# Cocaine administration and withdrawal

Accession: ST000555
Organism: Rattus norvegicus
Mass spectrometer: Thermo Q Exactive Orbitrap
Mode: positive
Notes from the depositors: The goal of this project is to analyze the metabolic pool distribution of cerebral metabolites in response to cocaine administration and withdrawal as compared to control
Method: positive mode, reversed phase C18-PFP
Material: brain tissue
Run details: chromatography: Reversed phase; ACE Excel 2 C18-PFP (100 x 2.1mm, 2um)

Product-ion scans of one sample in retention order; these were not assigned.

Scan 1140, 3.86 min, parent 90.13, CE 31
TOP, over 50%: 72.08,62.03
HIGH, 15 to 50%: 61.39
MID, 4 to 15%: 60.40

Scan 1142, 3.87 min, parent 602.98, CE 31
TOP, over 50%: 302.18
HIGH, 15 to 50%: 301.51,303.24,300.73,585.33,570.21,583.46
MID, 4 to 15%: 434.34,559.12,574.71,518.36,490.14,435.31,558.21,575.59,584.52,557.30,529.57,579.25,573.27,517.56,272.20,443.81,582.60,433.36,506.42,593.18,452.95,586.33,511.30,454.15
LOW, up to 4%: 474.61,565.12,472.52,531.27,473.46

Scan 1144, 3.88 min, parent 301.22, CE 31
TOP, over 50%: 134.12,133.09
MID, 4 to 15%: 271.20
LOW, up to 4%: 270.28

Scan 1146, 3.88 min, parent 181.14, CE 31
TOP, over 50%: 134.12,133.16
HIGH, 15 to 50%: 135.12
MID, 4 to 15%: 148.99,132.32,163.09
LOW, up to 4%: 162.06

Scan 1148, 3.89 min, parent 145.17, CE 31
TOP, over 50%: 85.11
HIGH, 15 to 50%: 127.05
MID, 4 to 15%: 86.10,103.18

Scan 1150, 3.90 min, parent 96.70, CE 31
TOP, over 50%: 69.15,79.08
HIGH, 15 to 50%: 54.91,68.21
MID, 4 to 15%: 56.07

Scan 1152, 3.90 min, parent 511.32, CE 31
TOP, over 50%: 494.25
HIGH, 15 to 50%: 273.55
MID, 4 to 15%: 251.49,295.66,229.67,480.88,458.90,221.04,317.37,243.02,502.69,265.04,207.55,177.06
LOW, up to 4%: 339.61

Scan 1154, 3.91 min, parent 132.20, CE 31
TOP, over 50%: 86.17

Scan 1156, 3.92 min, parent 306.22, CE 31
TOP, over 50%: 288.10
MID, 4 to 15%: 289.15,260.12,201.11,228.13,242.12
LOW, up to 4%: 146.15

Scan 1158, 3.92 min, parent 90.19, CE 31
TOP, over 50%: 72.03
HIGH, 15 to 50%: 61.48,62.13
LOW, up to 4%: 60.16,58.16

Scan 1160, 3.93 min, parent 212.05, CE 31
TOP, over 50%: 193.11,194.05,149.14
HIGH, 15 to 50%: 195.06,166.12,183.14,184.15,177.17
MID, 4 to 15%: 169.08,152.09,179.08,150.12,180.13,151.17,167.07,165.25,175.14,141.19,181.10,175.99,182.07,170.10,109.16,155.16,168.06,153.18,123.22,111.17,185.19,133.23,70.00,137.04
LOW, up to 4%: 112.54,154.09,162.92,95.19

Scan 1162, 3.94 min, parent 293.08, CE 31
TOP, over 50%: 276.13
HIGH, 15 to 50%: 275.30,274.07,248.04
MID, 4 to 15%: 249.03,258.18,247.12,246.10,265.20,259.63,264.26,260.66,231.03,120.08,277.20,219.12,230.24,151.08,233.14,261.27,221.20,251.22,232.10,263.41,266.17,128.16,236.17
LOW, up to 4%: 207.17,217.13,211.11,283.09

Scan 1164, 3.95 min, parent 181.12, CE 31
TOP, over 50%: 134.14,133.17
HIGH, 15 to 50%: 135.13
MID, 4 to 15%: 148.99,132.31,163.02
LOW, up to 4%: 162.00

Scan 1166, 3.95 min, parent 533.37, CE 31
TOP, over 50%: 516.26
HIGH, 15 to 50%: 273.48,251.52,480.75
MID, 4 to 15%: 502.84,295.43,229.56,221.11,317.54,243.02,524.82,471.43,265.07,472.22,177.08,207.47
LOW, up to 4%: 309.09,405.43,361.49,199.06

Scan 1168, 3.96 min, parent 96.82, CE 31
TOP, over 50%: 69.18,55.29,79.16
HIGH, 15 to 50%: 67.38,68.40,96.67,54.64
MID, 4 to 15%: 78.34

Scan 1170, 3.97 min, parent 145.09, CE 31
TOP, over 50%: 85.11
HIGH, 15 to 50%: 127.05
MID, 4 to 15%: 86.09,103.20
LOW, up to 4%: 99.09

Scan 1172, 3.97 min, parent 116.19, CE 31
TOP, over 50%: 70.11
MID, 4 to 15%: 84.06

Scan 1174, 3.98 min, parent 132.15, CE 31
TOP, over 50%: 86.13

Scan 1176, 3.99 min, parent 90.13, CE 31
TOP, over 50%: 72.11,62.01
HIGH, 15 to 50%: 61.30
MID, 4 to 15%: 73.20,90.19
LOW, up to 4%: 57.14

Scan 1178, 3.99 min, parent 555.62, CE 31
TOP, over 50%: 538.15
HIGH, 15 to 50%: 538.89,502.99,251.44,524.74,273.53,229.50,221.15,317.43
MID, 4 to 15%: 295.56,494.02,177.05,264.98,243.02,525.41,199.12,272.89,546.73,383.57,207.64,309.15,339.58,274.19,353.12,294.91,449.36
LOW, up to 4%: 361.73,480.72,396.87,516.14,427.60,283.29,472.25

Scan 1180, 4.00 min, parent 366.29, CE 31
TOP, over 50%: 320.26
HIGH, 15 to 50%: 321.31
MID, 4 to 15%: 264.24,322.28,293.27,292.20,305.32

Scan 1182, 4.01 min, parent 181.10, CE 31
TOP, over 50%: 134.14,133.16
HIGH, 15 to 50%: 135.10,149.02
MID, 4 to 15%: 163.10,132.22,162.03

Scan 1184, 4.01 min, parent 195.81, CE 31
TOP, over 50%: 164.06
HIGH, 15 to 50%: 163.24,178.06
MID, 4 to 15%: 177.06,154.13,135.18,134.09,151.11,179.07,150.11
LOW, up to 4%: 149.12,153.18,133.07,89.20,137.07,138.20

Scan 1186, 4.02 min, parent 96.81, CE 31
TOP, over 50%: 69.22,55.12,79.23
HIGH, 15 to 50%: 68.41,82.31

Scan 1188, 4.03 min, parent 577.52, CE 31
TOP, over 50%: 560.30
HIGH, 15 to 50%: 524.90,546.88,273.68,229.65
MID, 4 to 15%: 251.52,221.03,295.76,515.86,317.41,339.27,243.08,295.10,177.02,265.15,207.44,353.10,538.30,309.08,199.15,397.15,471.55
LOW, up to 4%: 449.54,272.56,493.41,427.43

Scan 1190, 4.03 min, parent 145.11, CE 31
TOP, over 50%: 85.11
HIGH, 15 to 50%: 127.03
MID, 4 to 15%: 86.14,103.14

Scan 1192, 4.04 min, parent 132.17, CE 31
TOP, over 50%: 86.13

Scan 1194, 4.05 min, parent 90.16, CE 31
TOP, over 50%: 72.10,61.43
HIGH, 15 to 50%: 62.13
MID, 4 to 15%: 73.22
LOW, up to 4%: 58.16,59.97

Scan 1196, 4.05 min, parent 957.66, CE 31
TOP, over 50%: 944.59,938.42,912.01,924.74,823.62,537.97,888.56
HIGH, 15 to 50%: 827.05,929.26,822.26,733.66,925.58,794.38,791.90,871.60,940.26,901.95,890.23,942.07,914.03,798.87,889.34,947.26,874.63,939.48,936.78,915.11,931.63,868.66,927.43,948.71,912.78,898.85,805.22,637.27,795.37

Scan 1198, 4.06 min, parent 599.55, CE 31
TOP, over 50%: 582.13
HIGH, 15 to 50%: 582.77,569.00,229.69,273.64,251.58,295.47,221.04,317.55,546.67
MID, 4 to 15%: 547.33,243.15,264.99,177.17,207.57,199.16,515.48,353.08,538.22,309.14,493.54,282.16,383.56,397.17,427.53,339.24,361.64,471.77,344.19,524.85,485.21,296.14
LOW, up to 4%: 449.71,590.53,300.11,529.40

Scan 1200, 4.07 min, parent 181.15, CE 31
TOP, over 50%: 134.15,133.14
HIGH, 15 to 50%: 135.13,148.97
MID, 4 to 15%: 132.32,163.07
LOW, up to 4%: 162.01

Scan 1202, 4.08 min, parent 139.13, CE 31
TOP, over 50%: 69.06
HIGH, 15 to 50%: 121.10
MID, 4 to 15%: 83.12,95.09,139.16,97.17
LOW, up to 4%: 107.02

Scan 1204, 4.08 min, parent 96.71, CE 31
TOP, over 50%: 69.22,55.20
HIGH, 15 to 50%: 79.26
MID, 4 to 15%: 68.07

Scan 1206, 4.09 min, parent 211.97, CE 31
TOP, over 50%: 195.21
MID, 4 to 15%: 193.15,194.34
LOW, up to 4%: 149.15,151.22

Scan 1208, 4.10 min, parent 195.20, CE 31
TOP, over 50%: 134.15
HIGH, 15 to 50%: 135.12
MID, 4 to 15%: 133.32

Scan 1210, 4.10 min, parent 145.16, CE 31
TOP, over 50%: 85.13
HIGH, 15 to 50%: 127.13
MID, 4 to 15%: 86.12,103.18

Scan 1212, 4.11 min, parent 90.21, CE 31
TOP, over 50%: 72.04,61.94
HIGH, 15 to 50%: 60.95
MID, 4 to 15%: 73.07

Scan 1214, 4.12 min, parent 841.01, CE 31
TOP, over 50%: 538.17,637.07,707.24
HIGH, 15 to 50%: 828.93,628.08,693.87,579.15
MID, 4 to 15%: 723.49,708.28,753.37,624.48,690.29,689.52,739.35,541.45,670.58,562.31,684.67
LOW, up to 4%: 580.22,763.08,714.72,826.16,814.80

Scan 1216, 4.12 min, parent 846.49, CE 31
TOP, over 50%: 538.05,830.28,833.52,827.82
HIGH, 15 to 50%: 829.40,823.82,789.99,636.87,637.94,835.24,824.73,693.69,771.77,832.75,539.39,836.02,799.72,731.91,756.79,762.03,764.55,825.69,794.75,773.00,770.38,803.30,798.84,629.83,795.62,816.29,747.25,791.78,730.79,721.01,828.61
MID, 4 to 15%: 809.66

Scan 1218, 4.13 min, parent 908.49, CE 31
TOP, over 50%: 840.60
HIGH, 15 to 50%: 834.67,738.49,637.03,794.86,537.99,707.18
MID, 4 to 15%: 795.49,693.59,739.39,723.50,839.98,708.23,579.23,541.34
LOW, up to 4%: 842.47,828.79,523.49,898.25,624.31
